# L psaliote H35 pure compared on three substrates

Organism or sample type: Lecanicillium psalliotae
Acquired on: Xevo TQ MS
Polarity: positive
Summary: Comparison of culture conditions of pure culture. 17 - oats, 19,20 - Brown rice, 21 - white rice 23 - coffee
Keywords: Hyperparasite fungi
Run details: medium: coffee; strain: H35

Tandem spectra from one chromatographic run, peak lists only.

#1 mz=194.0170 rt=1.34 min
154.985,1.000
154.010,0.822
176.955,0.717
116.969,0.526
133.025,0.481
148.075,0.442
138.966,0.412
151.061,0.412
175.019,0.412
153.001,0.354
154.045,0.297
181.020,0.290
154.994,0.287
179.068,0.259
87.046,0.236
153.069,0.229
166.085,0.221
113.934,0.213

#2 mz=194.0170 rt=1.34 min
176.068,1.000
151.089,0.489
175.039,0.473
155.975,0.456
138.962,0.432
181.032,0.413
114.949,0.371
181.022,0.307
148.076,0.278
118.977,0.262
175.097,0.262
113.943,0.242
154.985,0.240
179.033,0.221
170.021,0.206
154.999,0.202
115.944,0.195
153.008,0.190

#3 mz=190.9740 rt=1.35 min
149.024,1.000
174.033,0.894
115.021,0.879
132.962,0.750
149.966,0.718
148.075,0.556
177.056,0.484
156.020,0.476
109.950,0.419
165.061,0.387
98.093,0.363
147.047,0.363
167.997,0.314
175.015,0.314
68.945,0.306
70.962,0.290
164.002,0.282
149.069,0.266

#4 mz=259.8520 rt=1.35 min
133.002,1.000
243.052,0.293
173.959,0.206
242.029,0.197
204.946,0.188
169.061,0.183
133.137,0.154
136.931,0.145
215.142,0.136
157.925,0.122
194.994,0.116
221.119,0.113
220.093,0.107
106.968,0.104
160.966,0.101
133.100,0.101
204.980,0.099
217.955,0.099

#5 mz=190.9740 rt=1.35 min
141.001,1.000
156.018,0.813
149.103,0.788
124.967,0.736
174.146,0.714
133.063,0.675
175.017,0.659
173.034,0.638
111.046,0.604
133.052,0.600
174.037,0.538
148.079,0.516
145.032,0.495
178.060,0.483
155.027,0.418
143.013,0.415
83.973,0.407
168.967,0.407

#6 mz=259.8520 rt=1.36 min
133.001,1.000
204.950,0.182
180.785,0.152
140.068,0.124
160.959,0.117
197.995,0.100
134.997,0.094
198.091,0.087
246.134,0.080
105.072,0.079
175.913,0.075
180.957,0.068
204.060,0.066
189.868,0.063
232.096,0.063
245.224,0.059
199.915,0.058
220.942,0.058

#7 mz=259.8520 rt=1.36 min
132.998,1.000
197.048,0.681
133.007,0.492
130.930,0.383
215.080,0.289
132.969,0.261
133.163,0.261
104.974,0.247
197.969,0.229
137.064,0.224
216.059,0.196
174.040,0.191
181.956,0.191
159.116,0.187
224.018,0.177
242.187,0.173
152.030,0.168
244.122,0.168

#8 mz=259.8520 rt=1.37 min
133.001,1.000
204.952,0.332
60.002,0.287
223.029,0.261
243.077,0.248
135.000,0.217
147.116,0.209
242.021,0.191
241.030,0.191
184.096,0.187
145.972,0.183
155.018,0.170
214.065,0.161
203.067,0.160
219.102,0.148
203.097,0.143
178.972,0.139
233.224,0.139

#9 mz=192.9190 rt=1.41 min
154.009,1.000
148.074,0.892
176.069,0.729
136.976,0.680
154.990,0.658
135.068,0.636
174.147,0.571
174.221,0.571
156.013,0.550
67.096,0.486
69.914,0.486
175.032,0.457
167.086,0.443
179.071,0.428
155.889,0.421
181.018,0.371
175.156,0.336

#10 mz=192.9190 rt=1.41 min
148.076,1.000
154.007,0.876
155.984,0.567
178.087,0.451
177.098,0.400
165.157,0.395
112.035,0.354
174.144,0.349
155.020,0.317
156.022,0.299
154.999,0.296
136.983,0.253
168.082,0.213
132.049,0.198
154.989,0.194
154.934,0.181
176.075,0.177
176.033,0.167

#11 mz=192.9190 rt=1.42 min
154.993,1.000
118.974,0.909
154.007,0.752
109.946,0.580
174.147,0.530
136.985,0.399
146.062,0.394
135.003,0.354
177.056,0.336
148.069,0.322
118.066,0.318
137.057,0.284
151.059,0.278
129.015,0.263
110.950,0.258
125.065,0.247
109.952,0.233
105.037,0.232

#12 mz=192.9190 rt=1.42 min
154.007,1.000
148.076,0.731
157.006,0.563
135.005,0.499
136.990,0.438
118.975,0.436
155.009,0.343
113.966,0.337
134.061,0.313
133.057,0.299
174.041,0.296
175.025,0.290
59.003,0.279
161.125,0.279
116.977,0.244
181.018,0.242
151.997,0.238
150.963,0.232
